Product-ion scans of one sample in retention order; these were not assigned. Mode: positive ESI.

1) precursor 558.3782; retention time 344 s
125.0256 (5), 165.1463 (6), 166.1586 (8), 283.1259 (6), 294.1001 (5), 396.3241 (6), 397.3314 (12), 398.3557 (6), 399.3498 (5), 544.9902 (5), 558.3785 (999)

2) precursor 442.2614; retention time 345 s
85.0290 (44), 129.0547 (36), 396.3257 (999), 397.3294 (343), 398.3367 (117)

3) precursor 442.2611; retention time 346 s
85.0288 (32), 129.0543 (38), 398.3418 (999), 399.3444 (331), 400.3485 (49)

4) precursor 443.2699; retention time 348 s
85.0297 (37), 98.0975 (21), 129.0540 (43), 398.3418 (999), 399.3445 (313), 400.3474 (49)

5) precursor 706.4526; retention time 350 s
86.0966 (6), 126.0570 (6), 136.0784 (6), 169.0755 (7), 191.0862 (5), 193.0947 (6), 204.1318 (6), 211.1251 (5), 217.1351 (6), 243.1327 (5), 245.1274 (6), 259.1087 (5), 265.1563 (9), 272.0757 (6), 341.2043 (5), 363.1989 (7), 398.3513 (7), 445.1552 (5), 603.2565 (5), 615.6161 (8), 620.1830 (5), 622.0267 (10), 633.3121 (5), 650.2878 (5), 659.3152 (6), 704.4315 (51), 704.6042 (5), 706.4504 (999)

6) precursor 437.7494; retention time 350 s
85.0277 (180), 93.0698 (39), 98.0996 (99), 101.0267 (42), 111.0427 (53), 114.0522 (41), 125.0700 (37), 126.1285 (39), 129.0551 (174), 131.0071 (39), 147.0683 (50), 151.0462 (38), 153.0517 (56), 161.0623 (42), 162.0884 (37), 163.0874 (37), 172.1140 (41), 183.1783 (43), 185.1386 (54), 188.0802 (44), 190.0925 (42), 220.1100 (38), 228.1032 (38), 237.1919 (41), 242.0085 (38), 281.1497 (41), 300.1779 (41), 320.9823 (41), 332.6678 (42), 398.3410 (999), 399.3459 (338), 400.3603 (89), 401.3543 (53), 420.1527 (44), 433.1800 (38), 437.7532 (77)

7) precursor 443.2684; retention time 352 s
85.0317 (29), 86.0302 (37), 87.0401 (39), 98.0978 (88), 99.0439 (36), 115.0414 (30), 120.0863 (36), 126.1319 (32), 129.0544 (59), 137.0679 (32), 138.0753 (29), 147.0609 (54), 147.1156 (29), 148.1013 (28), 176.0683 (41), 190.1226 (28), 190.1610 (30), 215.1017 (31), 217.1420 (33), 218.1364 (32), 225.0892 (35), 226.1315 (30), 238.0747 (30), 271.2008 (32), 280.2169 (28), 306.1264 (28), 331.2549 (29), 356.6654 (32), 374.1287 (28), 398.3404 (999), 399.2586 (36), 399.3426 (254), 400.3533 (91), 401.3572 (47), 401.3894 (48), 443.2735 (29)

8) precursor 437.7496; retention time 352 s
85.0277 (109), 96.0784 (85), 98.1024 (102), 109.0668 (109), 111.1197 (94), 112.1154 (105), 120.0492 (103), 122.0685 (91), 123.1208 (127), 129.0547 (125), 145.0619 (89), 147.0639 (89), 166.0905 (112), 174.0523 (92), 182.1048 (89), 199.0447 (91), 207.0855 (100), 222.1120 (100), 239.0987 (89), 254.1382 (114), 255.1456 (89), 259.1343 (89), 274.9464 (96), 280.1504 (85), 285.0706 (92), 301.2191 (109), 308.1255 (87), 309.0756 (83), 318.0891 (85), 321.1711 (85), 373.1653 (89), 398.3375 (999), 399.3445 (381), 400.3560 (328), 401.3592 (250), 437.7455 (225)

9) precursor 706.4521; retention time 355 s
85.0463 (6), 108.0661 (5), 130.0484 (5), 142.0876 (5), 152.1576 (5), 163.0873 (9), 185.0222 (5), 208.1598 (5), 228.1271 (5), 270.1016 (5), 294.1252 (5), 302.0824 (6), 336.1145 (5), 357.1950 (5), 413.1516 (6), 441.2245 (5), 448.1301 (6), 479.2615 (5), 512.7385 (5), 596.0260 (5), 614.8071 (6), 622.0236 (9), 699.2552 (5), 703.5206 (7), 704.1023 (5), 704.4272 (6), 704.6971 (7), 706.4516 (999)

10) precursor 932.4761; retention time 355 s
120.0829 (108), 129.1015 (63), 136.0769 (69), 145.0576 (65), 195.0951 (56), 252.2099 (56), 287.1423 (62), 303.2343 (59), 313.1067 (69), 317.0678 (76), 371.1271 (69), 420.2708 (63), 424.8772 (68), 425.2298 (58), 444.1823 (60), 606.3419 (60), 662.2693 (59), 706.7202 (65), 721.3630 (81), 725.3041 (69), 725.9790 (64), 752.0709 (82), 754.7764 (59), 759.9911 (108), 797.3906 (63), 830.3914 (65), 852.5145 (78), 852.5566 (104), 861.8009 (77), 892.5134 (141), 898.3646 (99), 925.4313 (86), 927.6949 (65), 927.9008 (85), 930.4112 (59), 932.4720 (999)

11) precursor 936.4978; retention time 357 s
110.0741 (73), 129.1011 (72), 141.0632 (110), 144.0592 (102), 145.0522 (85), 187.0723 (103), 213.1477 (103), 230.1165 (103), 258.1270 (79), 274.1107 (88), 288.1149 (84), 295.0532 (73), 298.1797 (134), 299.1383 (84), 383.3456 (91), 398.2222 (79), 462.2860 (82), 466.9662 (116), 484.1622 (73), 563.6157 (73), 575.3069 (75), 604.0038 (76), 744.2161 (73), 836.8441 (73), 856.2471 (75), 892.5190 (130), 892.9080 (73), 894.5266 (178), 895.5324 (96), 896.5017 (151), 902.3082 (88), 909.3715 (79), 933.4938 (133), 933.9067 (75), 934.5084 (93), 936.4890 (999)

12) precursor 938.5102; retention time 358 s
129.0542 (5), 189.0742 (13), 335.1327 (5), 380.3292 (8), 381.3363 (7), 398.3366 (8), 399.3470 (6), 734.4515 (7), 834.5080 (9), 894.5208 (68), 895.5260 (37), 896.5222 (14), 935.5176 (6), 936.4977 (11), 938.5097 (999)

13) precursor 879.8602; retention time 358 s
85.0280 (395), 86.0966 (305), 112.0901 (331), 119.0449 (604), 120.0836 (617), 136.0753 (999), 137.0795 (356), 163.0391 (356), 166.0898 (929), 169.1365 (426), 173.0910 (331), 213.0901 (363), 236.9746 (344), 243.1110 (369), 265.1122 (331), 266.1857 (337), 323.2054 (312), 334.1563 (331), 483.2296 (522), 544.2443 (318), 588.5162 (337), 611.2415 (337), 628.3801 (363), 638.3832 (350), 639.2345 (331), 722.2446 (318), 747.5343 (350), 754.7957 (407), 774.7527 (312), 782.9764 (369), 815.3683 (439), 850.8035 (331), 850.8258 (363), 863.9214 (522), 876.3698 (369), 876.8525 (337)

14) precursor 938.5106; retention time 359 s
101.0789 (6), 116.0355 (7), 129.0970 (6), 141.0702 (6), 145.0497 (11), 163.0612 (7), 169.1323 (6), 189.0708 (13), 205.1926 (9), 213.0883 (7), 217.0804 (6), 290.0966 (7), 301.1244 (9), 325.1143 (9), 356.1847 (6), 381.2888 (6), 381.3160 (6), 398.3431 (20), 421.1801 (6), 510.1231 (6), 707.4601 (10), 734.4292 (6), 749.4575 (8), 754.0934 (5), 762.8274 (6), 834.4935 (6), 853.5166 (6), 884.2897 (6), 894.5183 (138), 895.5240 (50), 896.5261 (30), 897.5220 (8), 936.0149 (5), 936.4938 (8), 936.9160 (6), 938.5092 (999)

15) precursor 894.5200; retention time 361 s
120.0831 (6), 892.5071 (15), 894.5204 (999)

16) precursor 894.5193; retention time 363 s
894.5193 (999), 894.7003 (12), 894.7483 (10), 894.9609 (5)

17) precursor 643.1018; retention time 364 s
87.0993 (230), 120.0802 (619), 129.1023 (879), 130.1050 (197), 136.0747 (859), 193.0959 (870), 194.1032 (202), 201.1210 (502), 217.1321 (767), 218.1486 (624), 219.1486 (446), 220.1479 (220), 230.0773 (206), 235.1098 (206), 237.1343 (401), 238.1407 (181), 240.1342 (260), 242.1842 (317), 245.1276 (999), 246.1304 (326), 247.1431 (567), 331.2322 (225), 344.1996 (485), 345.1970 (185), 373.1753 (239), 411.7515 (230), 475.2439 (272), 476.2847 (190), 478.2981 (385), 491.2621 (284), 541.2542 (192), 560.3286 (213), 576.8477 (195), 604.3566 (204), 634.3275 (190), 634.8403 (227)

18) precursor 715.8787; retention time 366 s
101.0677 (189), 102.0524 (187), 118.0855 (170), 120.0794 (999), 143.1251 (133), 163.0428 (125), 165.1007 (258), 177.0564 (131), 183.1109 (438), 213.0843 (256), 229.1173 (432), 247.1261 (133), 258.1193 (165), 261.1592 (165), 276.1330 (333), 326.1707 (174), 327.1609 (140), 328.1902 (144), 355.1634 (256), 357.1716 (200), 360.1578 (178), 363.1823 (140), 372.1862 (219), 381.1994 (146), 405.1836 (155), 423.2013 (148), 454.2298 (135), 582.3229 (159), 593.3297 (125), 657.3617 (228), 657.8484 (146), 665.9888 (138), 668.7369 (153), 681.3937 (155), 685.3648 (127), 697.3400 (292)

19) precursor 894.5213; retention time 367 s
97.0494 (101), 111.0420 (81), 113.0668 (103), 116.0704 (308), 129.1013 (206), 131.1048 (109), 141.0678 (74), 168.0247 (70), 171.1107 (93), 176.0541 (71), 185.0885 (101), 209.0787 (80), 227.1550 (109), 245.1272 (82), 263.1360 (117), 300.1259 (70), 371.1460 (93), 387.1074 (71), 424.2624 (88), 439.2426 (84), 539.0917 (72), 569.2466 (100), 666.2609 (75), 682.0894 (72), 689.2653 (78), 753.8693 (75), 795.8916 (85), 808.1953 (100), 859.4495 (138), 872.9322 (72), 873.3846 (74), 874.1957 (90), 874.7720 (75), 877.3663 (81), 879.8132 (75), 894.5176 (999)

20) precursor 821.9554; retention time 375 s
118.0835 (245), 120.0808 (999), 129.1020 (421), 165.1008 (328), 183.1130 (345), 183.1488 (255), 185.1652 (468), 213.1576 (309), 229.1164 (903), 230.1126 (233), 233.1618 (272), 241.0862 (284), 247.1307 (311), 258.1128 (269), 259.1098 (411), 276.1334 (835), 326.1710 (438), 357.1754 (710), 358.1607 (350), 375.1850 (615), 389.2144 (250), 405.1784 (313), 406.1686 (235), 455.2533 (641), 470.3003 (296), 504.7853 (326), 505.2316 (365), 522.2519 (453), 523.2548 (277), 584.3357 (446), 635.3466 (370), 763.4077 (348), 764.4303 (252), 794.4752 (250), 796.4112 (309), 821.9561 (585)

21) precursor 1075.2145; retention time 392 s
86.0984 (276), 116.0694 (999), 117.0733 (269), 120.0841 (175), 129.1010 (155), 133.0619 (131), 135.9991 (133), 136.0747 (366), 143.0824 (177), 143.1176 (160), 169.0651 (170), 177.1025 (393), 187.1448 (264), 199.0727 (150), 215.1351 (223), 217.1302 (155), 227.1761 (136), 229.1533 (228), 249.1213 (141), 272.1526 (141), 500.2183 (133), 646.3098 (325), 879.8491 (155), 957.5024 (148), 1011.1650 (155), 1034.0868 (228), 1046.7277 (133), 1050.4041 (155), 1067.8040 (165), 1069.4652 (148), 1070.7400 (158)

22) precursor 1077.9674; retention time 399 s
84.0462 (64), 86.0981 (107), 116.0703 (999), 117.0767 (79), 119.0505 (59), 120.0791 (352), 126.0882 (58), 136.0745 (209), 137.0832 (78), 171.0789 (61), 177.1054 (57), 187.1453 (177), 197.1304 (60), 221.1278 (65), 229.1548 (256), 231.1572 (61), 237.1227 (101), 238.1246 (66), 272.0822 (66), 284.1442 (58), 284.1700 (73), 490.6898 (55), 942.2316 (68), 1013.9933 (74), 1041.4580 (58), 1046.4546 (65), 1047.6736 (65), 1048.7461 (62), 1049.2089 (68), 1049.4197 (58), 1049.6952 (60), 1049.7385 (85), 1066.4530 (64), 1067.7456 (67), 1070.9272 (68), 1077.9668 (359)

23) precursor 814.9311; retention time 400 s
86.1006 (182), 103.0594 (221), 120.0804 (999), 121.0908 (177), 165.1033 (221), 183.1145 (428), 185.1626 (359), 197.1350 (193), 211.1058 (232), 213.1562 (204), 216.0954 (243), 229.1197 (591), 237.1170 (185), 244.0938 (315), 258.1084 (491), 276.1308 (414), 325.1806 (212), 326.1723 (417), 327.1671 (254), 327.1983 (207), 357.1774 (361), 358.1714 (326), 360.1570 (190), 375.1939 (315), 389.2130 (323), 405.1853 (345), 425.2400 (306), 426.2410 (199), 440.2066 (326), 505.2240 (179), 522.2508 (348), 539.3102 (221), 570.2819 (331), 635.3341 (193), 765.3826 (196), 782.3519 (196)

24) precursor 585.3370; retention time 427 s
81.0761 (46), 95.0482 (41), 95.0883 (94), 100.0517 (58), 102.0906 (45), 112.0859 (46), 115.0425 (37), 122.1058 (37), 123.1178 (139), 145.0483 (83), 159.0664 (174), 176.0968 (45), 177.0899 (40), 195.0895 (39), 202.1071 (181), 204.1203 (37), 210.1295 (35), 216.1227 (999), 217.1256 (140), 241.1444 (42), 242.1402 (84), 248.7546 (40), 254.1397 (48), 296.8866 (39), 298.1964 (37), 324.2151 (84), 326.1862 (88), 328.2075 (38), 332.1854 (37), 362.1309 (40), 371.2177 (216), 372.2203 (69), 409.1709 (67), 410.1606 (44), 538.3424 (50), 585.3376 (261)

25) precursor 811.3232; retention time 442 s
409.1641 (182), 410.1673 (42), 425.1363 (999), 426.1394 (260), 427.1370 (118)

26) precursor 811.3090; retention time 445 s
116.0719 (55), 120.0809 (35), 125.0610 (41), 155.0729 (35), 172.0826 (33), 182.0939 (29), 191.1163 (35), 215.1016 (54), 221.0326 (43), 221.0976 (31), 252.1246 (29), 289.1132 (30), 298.1864 (30), 323.0087 (36), 324.0673 (34), 326.2436 (36), 339.9125 (29), 382.1630 (39), 409.1616 (168), 410.1630 (48), 424.0701 (32), 424.1151 (29), 425.1358 (999), 425.3690 (29), 426.1383 (275), 427.1361 (126), 429.1502 (30), 451.9727 (36), 479.1743 (37), 534.9359 (30), 614.9894 (39), 628.1953 (31), 648.2623 (35), 678.8894 (30), 714.3839 (30), 717.4163 (32)

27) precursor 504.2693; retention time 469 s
101.0665 (122), 116.0741 (81), 118.0813 (126), 119.0445 (70), 175.0161 (514), 182.0429 (78), 189.0356 (81), 195.0672 (70), 199.1146 (65), 213.9744 (76), 227.0621 (72), 231.0776 (324), 231.8509 (92), 246.9952 (80), 275.0699 (166), 276.0662 (130), 301.1223 (63), 319.0789 (80), 331.1300 (999), 331.2075 (85), 332.1309 (213), 333.1385 (152), 361.1036 (74), 373.2174 (70), 382.9795 (67), 387.1938 (468), 387.2482 (74), 388.1994 (76), 406.1731 (89), 409.1782 (174), 410.1693 (202), 420.0627 (63), 443.1544 (78), 461.1442 (78), 465.0815 (63), 476.1365 (67)

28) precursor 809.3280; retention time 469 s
116.0676 (102), 120.0774 (102), 162.9831 (79), 176.1122 (104), 177.0396 (85), 231.0826 (81), 297.9220 (85), 369.6613 (121), 377.2075 (107), 390.9232 (83), 406.1530 (87), 409.1718 (345), 411.4274 (87), 423.1399 (437), 423.2543 (92), 424.1523 (275), 425.1486 (999), 426.1464 (98), 427.1613 (94), 434.3266 (79), 464.8157 (79), 504.0587 (96), 513.2219 (89), 523.2776 (89), 550.6670 (92), 570.8560 (89), 594.3423 (130), 595.7247 (115), 607.1447 (109), 612.9297 (113), 639.0709 (98), 671.3361 (98), 682.4218 (79), 707.6079 (85), 712.0312 (81), 743.7057 (98)

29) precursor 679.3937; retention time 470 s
115.9605 (57), 126.0658 (59), 158.9870 (37), 175.0898 (42), 176.0726 (46), 184.0767 (45), 189.0930 (54), 203.0733 (39), 212.9635 (41), 222.0238 (46), 226.0864 (44), 236.1577 (44), 241.0997 (38), 264.8529 (78), 282.1504 (52), 288.1469 (40), 293.2081 (999), 293.3137 (48), 294.2148 (200), 295.1122 (55), 295.2171 (65), 297.0098 (43), 319.1500 (40), 328.1604 (39), 348.8935 (44), 407.1453 (75), 409.1739 (942), 410.1756 (345), 410.9798 (40), 411.1704 (47), 459.2979 (36), 460.9826 (41), 477.9952 (51), 491.9366 (47), 622.0267 (173), 673.3828 (40)

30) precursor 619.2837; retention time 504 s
125.9911 (71), 167.9448 (38), 176.9898 (36), 186.9602 (35), 267.9411 (39), 283.0169 (37), 289.9440 (73), 291.9391 (80), 292.9227 (57), 309.9444 (57), 311.9484 (37), 329.9557 (42), 331.9524 (121), 333.9542 (45), 351.9580 (95), 352.9397 (83), 353.9533 (63), 354.9377 (50), 373.9627 (58), 391.9710 (56), 393.9685 (233), 411.9805 (53), 413.9757 (164), 415.9716 (120), 416.9655 (58), 417.0808 (35), 455.9878 (193), 457.9890 (63), 475.9927 (221), 477.9886 (305), 478.9760 (47), 520.0034 (38), 540.0055 (999), 541.0046 (53), 558.0142 (266), 602.0235 (48)

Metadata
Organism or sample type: Solanum tuberosum
MS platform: maXis Impact
Preparation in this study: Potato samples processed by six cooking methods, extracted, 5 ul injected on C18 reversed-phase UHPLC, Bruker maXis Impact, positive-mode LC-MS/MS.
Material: potato tuber
Treatment: Fries
Strain: Russet Burbank
Method: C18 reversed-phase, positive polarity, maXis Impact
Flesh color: White
Title: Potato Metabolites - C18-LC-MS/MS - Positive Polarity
